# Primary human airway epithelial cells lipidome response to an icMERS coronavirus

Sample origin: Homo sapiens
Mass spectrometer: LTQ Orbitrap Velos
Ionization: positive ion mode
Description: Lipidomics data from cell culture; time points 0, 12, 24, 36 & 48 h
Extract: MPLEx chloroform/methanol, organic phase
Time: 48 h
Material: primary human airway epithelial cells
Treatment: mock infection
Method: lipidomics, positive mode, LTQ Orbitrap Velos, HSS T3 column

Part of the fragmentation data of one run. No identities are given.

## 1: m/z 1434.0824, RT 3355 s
# MZ, I
760.754, 10000
718.697, 2625
716.729, 1487
732.832, 762
734.850, 591
750.612, 549
1424.396, 547
759.698, 515
590.329, 419
1416.126, 203
899.782, 189

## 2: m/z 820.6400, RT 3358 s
# MZ, I
184.073, 10000
146.982, 3992
637.513, 3809
615.527, 1604
761.503, 903
108.007, 710
494.677, 679
470.698, 663
446.813, 626
584.162, 609
446.323, 607
234.811, 602
602.704, 594
123.942, 556

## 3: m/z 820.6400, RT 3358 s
# MZ, I
761.588, 10000
637.672, 2147
762.880, 1902
635.699, 1544
802.761, 1195
633.751, 880
782.794, 745
679.675, 588
184.060, 464
609.619, 420
634.676, 417
716.066, 239
803.797, 230
734.469, 198

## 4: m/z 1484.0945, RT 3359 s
# MZ, I
760.730, 10000
601.659, 8286
742.654, 6846
784.839, 1570
1467.347, 1462
750.841, 1289
721.853, 1138
762.818, 1014
735.652, 916
763.620, 912
1438.296, 886
780.847, 812
723.616, 687
1466.069, 687

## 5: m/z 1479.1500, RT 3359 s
# MZ, I
718.733, 10000
760.735, 7051
719.707, 3738
761.729, 3252
774.725, 1235
732.729, 1087
943.823, 908
744.749, 735
775.730, 627
944.816, 535
733.745, 490
1420.335, 407
734.731, 404
717.766, 383

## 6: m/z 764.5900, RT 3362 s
# MZ, I
184.073, 10000
186.077, 4326
185.077, 4263
187.081, 984
124.999, 751
127.004, 253
188.082, 162
104.107, 153
98.984, 136
126.003, 135
120.966, 108

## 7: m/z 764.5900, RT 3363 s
# MZ, I
184.062, 10000
186.017, 5059
185.024, 5000
721.621, 1282
187.029, 1040
623.629, 741
705.666, 572
188.000, 259
499.565, 107
581.625, 101

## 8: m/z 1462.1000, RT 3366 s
# MZ, I
885.791, 10000
884.737, 8271
761.822, 2466
762.807, 1982
760.839, 1837
744.752, 980
886.671, 342
1321.167, 307
805.711, 241
308.191, 237
390.693, 199

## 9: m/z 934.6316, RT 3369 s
# MZ, I
916.672, 10000
749.749, 7163
760.736, 5244
874.834, 5190
762.740, 5156
547.516, 3726
577.590, 3584
517.406, 2983
889.784, 2839
580.400, 2289
655.692, 2268
297.114, 2080
629.618, 2080
674.888, 1932

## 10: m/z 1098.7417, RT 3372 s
# MZ, I
612.701, 10000
936.770, 3181
774.703, 1998
594.681, 1411
1080.892, 726
613.602, 170
576.627, 165

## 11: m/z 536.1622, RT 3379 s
# MZ, I
299.061, 10000
281.051, 5430
149.045, 4724
415.036, 4585
344.976, 2190
167.055, 1895
359.028, 1586
221.084, 1030
223.063, 996
341.017, 712
239.095, 670
225.043, 340
503.107, 278
326.965, 240

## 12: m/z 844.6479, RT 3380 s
# MZ, I
659.730, 10000
786.838, 6172
826.848, 1881
658.767, 1731
657.806, 887
785.842, 729
784.738, 574
184.081, 483
836.715, 421
661.745, 299
660.559, 284
585.941, 210
599.787, 210
746.776, 210

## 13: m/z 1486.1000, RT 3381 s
# MZ, I
786.768, 10000
761.783, 7251
760.706, 4937
762.782, 2803
725.538, 1591
743.666, 1220
646.495, 1200
984.789, 1010
364.268, 869
1467.913, 862
693.687, 753
599.488, 711
804.026, 698
812.340, 664

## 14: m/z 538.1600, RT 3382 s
# MZ, I
301.058, 10000
299.061, 8833
149.044, 8018
417.034, 7505
283.048, 5547
281.050, 4509
300.062, 4316
346.973, 2979
167.055, 2932
282.051, 2266
361.025, 2146
151.041, 1993
416.035, 1400
415.035, 1247

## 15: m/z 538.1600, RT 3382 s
# MZ, I
521.198, 10000
505.192, 3843
283.053, 1109
520.171, 1081
281.060, 890
282.074, 501
504.265, 426

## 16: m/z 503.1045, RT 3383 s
# MZ, I
149.045, 10000
299.061, 8506
344.975, 5542
281.050, 4788
167.055, 4099
415.035, 2373
221.084, 1816
359.028, 1788
239.094, 1348
341.017, 801
326.965, 676
225.042, 292
283.029, 247
91.058, 172

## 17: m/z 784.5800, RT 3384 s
# MZ, I
724.635, 10000
184.035, 3787
725.576, 3459
600.595, 1498
723.632, 880
601.592, 634
599.600, 264
726.350, 162
578.673, 124

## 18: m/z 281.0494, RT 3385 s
# MZ, I
180.217, 10000
263.327, 8218
207.159, 7246
181.231, 5781
224.249, 5488
206.209, 5068
205.242, 4944
235.211, 4314
99.070, 3086
209.233, 2224
266.124, 1976
174.168, 1948
265.087, 1082
126.121, 942

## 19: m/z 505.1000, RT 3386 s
# MZ, I
149.044, 10000
301.058, 6191
299.060, 5640
417.033, 5059
346.973, 4546
167.055, 3994
283.047, 3210
151.041, 3142
281.050, 2778
361.025, 2290
300.061, 1847
345.975, 1375
221.084, 1359
150.043, 1356

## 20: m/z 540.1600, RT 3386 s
# MZ, I
301.058, 10000
419.032, 6147
149.045, 5615
283.048, 5591
303.055, 4045
151.041, 3877
302.058, 3447
299.061, 2898
285.045, 2462
300.062, 2413
346.973, 2100
417.033, 2075
167.055, 1986
418.034, 1777

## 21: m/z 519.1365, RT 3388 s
# MZ, I
299.061, 10000
149.045, 6445
281.050, 6289
344.975, 3313
167.055, 2206
415.036, 2079
359.028, 1199
223.063, 778
221.084, 763
341.015, 740
239.094, 654
225.043, 506
326.967, 427
361.685, 282

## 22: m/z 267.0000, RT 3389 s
# MZ, I
207.143, 10000
249.180, 8544
211.232, 8146
181.213, 7553
166.197, 5995
170.178, 5843
234.276, 4346
208.184, 2695
94.951, 2564
187.226, 1751

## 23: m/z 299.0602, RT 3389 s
# MZ, I
237.218, 10000
260.074, 9940
191.234, 9445

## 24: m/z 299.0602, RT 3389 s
# MZ, I
283.088, 10000
141.090, 3030
239.272, 2854
199.184, 2629
281.218, 2554
100.086, 2499
153.167, 2435
267.316, 1183

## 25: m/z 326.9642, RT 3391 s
# MZ, I
326.964, 10000
311.940, 344
296.915, 147
297.912, 52

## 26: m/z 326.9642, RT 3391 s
# MZ, I
251.102, 10000
177.154, 3146
267.291, 2720
259.325, 2087
295.282, 1902
135.129, 1555
159.143, 1401
123.090, 1186
260.280, 1094
309.377, 754

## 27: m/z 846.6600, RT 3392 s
# MZ, I
788.816, 10000
661.764, 5684
828.733, 4792
184.037, 4219
564.268, 4197
761.740, 3577
787.650, 3291
808.727, 1729
562.339, 1400
659.776, 1367
185.089, 1118
662.867, 870
601.818, 814
760.822, 651

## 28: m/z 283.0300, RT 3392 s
# MZ, I
266.019, 10000
267.017, 9641
267.996, 2979
268.995, 2266
250.976, 1776
256.970, 1761
252.000, 1648
206.089, 1637
234.243, 1249
187.218, 1167

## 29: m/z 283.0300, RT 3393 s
# MZ, I
266.978, 10000
265.277, 5833
199.111, 1453
109.077, 1217
241.127, 716
170.109, 632
239.192, 581
223.198, 574
267.755, 505
89.085, 438
191.150, 331
110.032, 295
210.169, 182

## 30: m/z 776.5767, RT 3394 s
# MZ, I
184.105, 10000
591.679, 7910
758.604, 4597
717.736, 2185
635.748, 929
388.284, 907
593.568, 650
759.734, 637
592.586, 632
716.730, 507
718.721, 364
414.483, 347
309.342, 291
496.426, 280

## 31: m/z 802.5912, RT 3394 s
# MZ, I
661.694, 10000
184.043, 8550
784.668, 7056
617.622, 5938
743.745, 3669
619.663, 1279
603.698, 1080
520.444, 821
522.448, 539
618.521, 507
226.238, 453
538.533, 441
198.166, 430
577.705, 397

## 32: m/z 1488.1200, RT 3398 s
# MZ, I
787.723, 10000
788.858, 8618
786.710, 4573
885.779, 2566
884.755, 2278
911.764, 2264
910.830, 2129
769.414, 1292
770.725, 1234
311.273, 684
762.766, 589
579.615, 556
831.658, 555
700.928, 542

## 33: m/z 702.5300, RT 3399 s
# MZ, I
365.306, 10000
364.297, 6855
366.310, 5459
684.665, 4946
391.345, 3899
338.321, 2820
392.359, 2749
390.338, 2500
339.295, 1781
561.574, 1750
337.303, 1641
683.680, 1049
312.268, 787
311.289, 570

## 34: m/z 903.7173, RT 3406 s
# MZ, I
117.138, 10000
184.073, 5640
118.142, 1300
300.013, 267
125.000, 238
100.112, 215

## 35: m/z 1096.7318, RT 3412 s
# MZ, I
1078.864, 10000
592.656, 2251
916.828, 1560
934.772, 672
754.696, 549
610.767, 404
1079.927, 294
574.662, 276
772.692, 160
1036.934, 128

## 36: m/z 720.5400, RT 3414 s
# MZ, I
579.622, 10000
578.714, 2874
577.625, 1039
580.259, 452
184.064, 432

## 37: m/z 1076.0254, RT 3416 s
# MZ, I
498.557, 10000
499.457, 4287
807.788, 3718
1015.855, 2234
571.692, 2233
1041.849, 1521
514.402, 1519
1058.112, 1497
801.917, 1189
538.657, 971
762.789, 936
422.500, 919
1018.029, 884
418.354, 773

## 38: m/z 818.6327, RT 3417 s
# MZ, I
633.691, 10000
632.716, 1803
800.818, 1249
677.742, 1019
631.747, 962
760.762, 906
184.098, 540
634.642, 382
759.613, 278
720.823, 241
801.754, 190
605.721, 122

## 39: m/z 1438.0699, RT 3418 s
# MZ, I
578.631, 10000
577.621, 7305
719.680, 6084
579.625, 4666
718.655, 3704
720.642, 3533
717.702, 179
580.529, 157
1297.290, 120
721.506, 119

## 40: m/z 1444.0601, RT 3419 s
# MZ, I
577.586, 10000
726.636, 7871
718.605, 5835
390.300, 2278
967.019, 1522
725.728, 659
585.651, 579
578.505, 536
337.257, 526
603.694, 495
719.649, 417
708.670, 344
744.650, 317
724.658, 244

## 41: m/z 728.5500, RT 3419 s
# MZ, I
391.330, 10000
390.364, 8125
392.334, 4312
710.693, 2456
338.338, 2328
709.675, 1981
337.335, 1648
339.351, 1044
389.402, 800
388.408, 533
587.735, 174
393.154, 127
340.330, 109

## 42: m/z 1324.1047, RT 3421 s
# MZ, I
1032.880, 10000
1031.847, 6494
786.727, 6055
1030.918, 3025
1306.188, 2981
1265.959, 1558
538.262, 1514
538.883, 1428
1224.270, 1299
788.677, 1268
1034.040, 995
802.684, 836
760.913, 800
739.547, 799

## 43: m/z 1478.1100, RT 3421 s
# MZ, I
760.746, 10000
752.828, 2328
750.767, 1998
390.405, 1857
751.728, 1620
718.743, 1520
734.711, 1165
726.727, 936
727.884, 851
977.152, 648
391.475, 640
611.705, 586
744.929, 475
710.891, 401

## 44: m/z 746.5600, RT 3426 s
# MZ, I
605.619, 10000
604.915, 4788
603.911, 1287
184.091, 1166
606.478, 445
185.073, 118
728.729, 100

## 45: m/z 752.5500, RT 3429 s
# MZ, I
391.301, 10000
390.332, 6587
392.289, 5718
734.638, 4692
362.295, 2576
611.612, 2377
363.289, 1785
361.290, 1602
389.310, 523
388.305, 397
364.272, 242
365.307, 223
733.786, 220
184.085, 169

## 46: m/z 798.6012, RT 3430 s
# MZ, I
657.689, 10000
184.016, 9688
739.584, 5830
657.059, 846
780.791, 623
755.552, 616
738.619, 280
635.677, 279
615.662, 262
740.709, 260
776.913, 242
185.085, 238
391.341, 233
655.501, 232

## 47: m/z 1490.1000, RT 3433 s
# MZ, I
604.669, 10000
603.657, 6626
745.697, 6548
744.662, 4854
605.670, 4683
746.676, 3584
1349.404, 170
747.709, 100

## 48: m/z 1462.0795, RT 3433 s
# MZ, I
603.622, 10000
577.596, 6807
744.633, 6016
718.565, 4043
604.543, 282
578.528, 203
745.556, 105

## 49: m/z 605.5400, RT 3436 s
# MZ, I
265.252, 10000
266.266, 8778
322.320, 3066
530.604, 2602
321.302, 2566
247.244, 2069
248.256, 1861
267.262, 1684
531.598, 1149
549.502, 936
149.130, 918
548.623, 801
135.081, 750
323.335, 701

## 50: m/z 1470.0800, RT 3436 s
# MZ, I
603.660, 10000
744.627, 5918
726.685, 3765
390.322, 1321
992.929, 1069
585.641, 624
725.862, 317
337.303, 279
604.655, 271
364.343, 180
745.618, 159
708.644, 158
388.315, 143
967.012, 116

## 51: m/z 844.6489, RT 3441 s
# MZ, I
659.695, 10000
786.744, 5713
657.796, 1350
658.788, 964
826.759, 866
184.121, 442
785.833, 253
787.357, 228
660.618, 186
464.452, 171
784.896, 160
605.716, 142
429.468, 126
755.015, 119

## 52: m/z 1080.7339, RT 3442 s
# MZ, I
1062.887, 10000
576.674, 4280
900.886, 1447
594.576, 1115
918.893, 947
738.797, 604
756.754, 595
1063.898, 316
558.803, 300
1044.247, 186
935.777, 126
918.096, 124
840.509, 101

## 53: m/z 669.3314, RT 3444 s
# MZ, I
652.254, 10000
295.299, 9922
340.059, 2935
277.308, 1002
650.744, 933
652.960, 305
649.654, 126

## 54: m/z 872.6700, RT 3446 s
# MZ, I
687.773, 10000
787.788, 3496
854.984, 2751
814.794, 2517
812.887, 1779
813.897, 1636
689.500, 837
627.911, 744
855.841, 732
564.590, 549
246.120, 519
184.153, 420
786.800, 358
811.249, 327

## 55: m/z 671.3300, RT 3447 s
# MZ, I
654.413, 10000
295.285, 5894
653.785, 2515
296.339, 2421
297.315, 2362
342.078, 1774
340.081, 932
341.173, 633
279.334, 453
652.244, 406
179.189, 178
651.069, 176
652.943, 126
298.356, 120

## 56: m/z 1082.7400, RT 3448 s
# MZ, I
1064.928, 10000
577.759, 1653
578.661, 1476
902.971, 1236
576.772, 964
920.944, 695
920.111, 498
596.749, 457
740.843, 424
595.726, 352
1064.231, 298
498.478, 231
739.985, 199
558.725, 157

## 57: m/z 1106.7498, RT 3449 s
# MZ, I
944.891, 10000
620.732, 6429
1049.018, 2254
618.790, 2020
1089.086, 1603
1046.059, 1394
619.665, 1347
957.966, 1330
942.906, 1257
859.029, 1047
572.665, 982
943.805, 958
600.804, 941
602.858, 906

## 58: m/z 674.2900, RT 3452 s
# MZ, I
364.287, 10000
656.678, 4558
311.231, 2209
655.765, 789
657.706, 489
644.762, 412
390.376, 394
365.021, 235
362.297, 222
297.214, 192
336.321, 182
296.349, 151
264.287, 126
639.710, 118

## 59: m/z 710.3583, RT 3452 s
# MZ, I
266.283, 10000
267.287, 7930
264.267, 1639
292.299, 1454
293.303, 1436
184.073, 637
268.291, 608
291.284, 340
667.471, 277
603.497, 270
95.085, 247
164.008, 204
121.100, 182
108.102, 171

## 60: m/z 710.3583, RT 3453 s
# MZ, I
266.267, 10000
267.287, 9596
667.620, 4021
530.554, 2644
264.293, 1917
692.703, 1562
292.360, 893
691.569, 723
653.761, 720
421.446, 699
548.557, 656
701.216, 618
666.775, 609
532.677, 528

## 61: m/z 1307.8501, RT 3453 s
# MZ, I
1016.957, 10000
1016.020, 3652
1290.182, 2917
1015.019, 729
943.030, 644
1291.070, 588
812.925, 536
789.548, 523
598.628, 498
1105.033, 491
523.297, 394
943.824, 299
1017.930, 240
851.797, 220

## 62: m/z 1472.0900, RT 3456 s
# MZ, I
604.637, 10000
603.677, 8110
745.691, 7026
727.686, 4954
744.647, 4729
605.699, 4346
726.669, 3967
746.658, 3098
728.685, 2827
364.369, 1925
968.937, 1298
365.322, 1039
966.939, 831
967.897, 815

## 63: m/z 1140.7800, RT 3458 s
# MZ, I
538.507, 10000
654.760, 8633
1123.014, 6260
554.433, 3704
794.611, 2404
653.706, 2079
636.795, 1985
767.779, 1956
455.435, 1914
961.039, 1847
1124.176, 1803
576.858, 1588
1112.895, 1489
1044.055, 1259

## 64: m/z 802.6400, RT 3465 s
# MZ, I
184.023, 10000
744.670, 7227
185.016, 2612
617.710, 2167
784.828, 1626
603.688, 781
661.757, 757
186.068, 750
743.684, 602
605.766, 488
390.400, 385
416.437, 329
499.242, 316
464.403, 238

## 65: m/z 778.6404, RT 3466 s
# MZ, I
184.073, 10000
185.077, 2905
186.077, 2627
187.081, 488
124.999, 225
388.292, 170
637.513, 154
109.101, 144
95.085, 137
265.252, 118
97.101, 113
505.258, 105
237.758, 102

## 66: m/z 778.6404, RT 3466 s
# MZ, I
637.625, 10000
183.986, 2898
760.710, 1779
391.306, 1626
421.392, 1592
743.780, 1478
593.658, 1420
390.275, 1292
392.369, 1003
388.377, 951
185.003, 939
735.740, 715
761.613, 686
186.056, 633

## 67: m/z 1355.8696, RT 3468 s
# MZ, I
1153.073, 10000
1065.000, 8214
990.673, 6161
1152.060, 3036
666.826, 2812
648.819, 2453
955.191, 2249
813.560, 2237
469.249, 1764
1274.987, 1738
1296.196, 1684
771.943, 1665
1340.502, 1570
989.046, 1559

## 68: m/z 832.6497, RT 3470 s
# MZ, I
246.128, 10000
773.661, 4646
647.716, 3486
814.863, 2172
184.057, 1343
774.697, 1282
649.691, 1135
691.674, 1077
789.653, 953
566.541, 613
646.888, 611
355.143, 567
772.873, 552
745.671, 545

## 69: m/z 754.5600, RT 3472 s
# MZ, I
391.336, 10000
390.346, 6543
392.328, 6001
736.715, 3733
364.338, 3416
365.350, 2166
363.338, 1808
735.772, 357
613.764, 325
695.599, 234
389.481, 193
293.336, 170
585.736, 130
711.609, 120

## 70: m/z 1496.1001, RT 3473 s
# MZ, I
603.631, 10000
752.611, 7568
744.675, 7085
629.672, 2678
390.272, 2483
770.511, 1884
720.755, 1489
993.037, 1311
726.611, 1249
721.794, 1191
363.409, 1162
774.698, 987
775.729, 922
734.729, 896

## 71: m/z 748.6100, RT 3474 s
# MZ, I
184.050, 10000
185.039, 2147
705.636, 1766
186.027, 603
607.632, 226
625.700, 118

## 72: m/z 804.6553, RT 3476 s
# MZ, I
184.073, 10000
185.076, 2019
186.077, 1099
663.528, 420
164.007, 266
641.545, 190
187.080, 186
125.000, 178
120.966, 169
98.984, 152
95.086, 137
264.270, 117

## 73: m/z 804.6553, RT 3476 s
# MZ, I
663.660, 10000
619.671, 7061
184.004, 2267
605.609, 1797
761.695, 1375
746.745, 1368
786.754, 921
745.709, 657
184.987, 530
624.860, 482
744.585, 336
787.825, 314
642.887, 235
664.681, 186

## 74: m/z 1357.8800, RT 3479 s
# MZ, I
992.857, 10000
746.709, 4998
432.272, 4937
1154.891, 4802
1067.153, 3652
774.687, 3362
744.720, 3337
667.854, 2883
485.508, 2810
902.866, 2759
1050.063, 2527
769.950, 2340
1068.208, 2339
666.598, 2018

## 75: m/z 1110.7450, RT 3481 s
# MZ, I
498.448, 10000
1093.005, 3435
1051.255, 2275
948.959, 1881
895.958, 1818
1074.883, 1743
1094.236, 1450
490.344, 1340
603.971, 1335
661.534, 1020
1064.803, 906
606.904, 897
834.680, 749
768.892, 740

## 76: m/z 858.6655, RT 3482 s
# MZ, I
184.073, 10000
246.089, 2764
247.092, 1450
397.362, 1017
675.474, 819
398.376, 620
396.366, 544
763.215, 440
502.142, 436
276.824, 433
296.317, 413
266.075, 406
317.294, 398
150.171, 396

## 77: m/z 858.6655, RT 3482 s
# MZ, I
799.671, 10000
840.809, 7686
673.800, 6992
800.738, 5293
798.710, 4827
496.478, 3657
495.554, 3523
494.479, 1703
675.750, 1643
184.131, 1384
246.094, 1177
771.737, 1070
771.041, 935
841.922, 845

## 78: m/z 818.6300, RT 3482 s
# MZ, I
184.073, 10000
759.528, 3364
635.535, 2595
146.981, 1934
633.573, 1194
613.554, 999
97.101, 500
232.072, 492
185.076, 454
720.508, 279
111.117, 268
186.077, 243
95.086, 228
109.101, 205

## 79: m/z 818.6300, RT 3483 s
# MZ, I
633.717, 10000
759.670, 5264
632.743, 1125
631.690, 787
800.765, 459
634.636, 324
677.804, 289
635.719, 247
720.683, 219
184.031, 194
760.766, 184

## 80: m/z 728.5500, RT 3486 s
# MZ, I
364.367, 10000
365.316, 7842
709.678, 2866
363.416, 1862
366.308, 1409
710.666, 1179
587.747, 243
390.427, 145
267.325, 125
271.316, 111
272.320, 107

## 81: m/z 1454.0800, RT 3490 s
# MZ, I
727.672, 10000
726.680, 5933
728.654, 5142
364.308, 4441
950.941, 2181
949.943, 1987
365.312, 1755
363.319, 1226
586.651, 1173
587.658, 667
585.712, 630
709.764, 586
948.998, 512
710.765, 403

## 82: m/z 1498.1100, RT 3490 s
# MZ, I
630.651, 10000
771.669, 7759
629.645, 6807
631.644, 4927
772.678, 4866
770.674, 4282
727.724, 2708
726.655, 1918
994.003, 1318
995.000, 1196
364.317, 1154
728.631, 1143
365.323, 787
769.477, 616

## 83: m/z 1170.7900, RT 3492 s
# MZ, I
1152.821, 10000
846.819, 9753
811.150, 6222
1008.822, 5852
684.799, 5319
665.848, 3931
1153.943, 3113
301.346, 2811
1010.208, 2511
989.790, 2421
1006.809, 2345
1007.928, 2165
819.787, 2119
801.696, 2018

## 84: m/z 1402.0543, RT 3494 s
# MZ, I
726.592, 10000
676.633, 4412
364.286, 3921
949.032, 1622
898.917, 1472
363.338, 1081
585.707, 1078
535.689, 1062
727.357, 437
658.717, 377
976.999, 360
700.867, 326
897.923, 294
486.474, 289

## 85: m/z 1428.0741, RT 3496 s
# MZ, I
726.663, 10000
702.653, 5820
364.293, 4014
925.010, 1431
948.913, 1301
363.357, 1151
390.316, 1076
561.616, 1035
585.700, 778
974.944, 728
708.780, 545
752.720, 488
313.340, 423
684.710, 378

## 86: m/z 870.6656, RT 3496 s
# MZ, I
685.751, 10000
812.820, 9014
852.732, 2832
811.881, 2495
676.781, 2357
184.116, 2296
309.315, 2183
684.860, 1624
853.874, 1350
810.931, 1146
307.384, 1025
683.934, 880
554.483, 709
729.796, 693

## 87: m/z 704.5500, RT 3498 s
# MZ, I
340.292, 10000
341.294, 6738
339.288, 5796
314.276, 4951
313.273, 3101
315.279, 2314
184.073, 2223
365.264, 1320
364.260, 1057
95.085, 789
366.267, 753
391.278, 639
267.287, 637
266.283, 550

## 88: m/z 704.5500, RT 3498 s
# MZ, I
365.268, 10000
364.288, 7153
366.277, 5249
391.302, 4958
686.642, 4724
390.318, 3423
392.319, 3186
340.312, 2812
685.591, 2301
339.321, 1754
341.339, 1444
314.267, 896
313.293, 801
315.272, 365

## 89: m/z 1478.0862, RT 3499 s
# MZ, I
752.665, 10000
726.630, 6978
974.882, 3904
390.328, 2996
364.337, 1680
611.674, 1466
363.321, 1453
585.695, 958
708.736, 577
751.988, 573
734.790, 544
486.357, 424
725.771, 380
975.657, 277

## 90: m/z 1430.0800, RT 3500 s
# MZ, I
727.685, 10000
728.655, 6914
726.610, 6226
364.267, 5879
703.642, 5352
702.672, 4407
365.264, 3894
704.678, 3835
926.897, 2766
925.897, 2035
586.668, 1517
950.947, 1498
390.356, 1495
976.955, 1300

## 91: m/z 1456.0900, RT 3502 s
# MZ, I
753.707, 10000
754.702, 6055
752.637, 5063
390.340, 3638
703.708, 3384
391.324, 2913
702.653, 2124
704.665, 2010
364.343, 2001
952.974, 1587
976.966, 1284
365.321, 1204
952.057, 1115
363.341, 1091
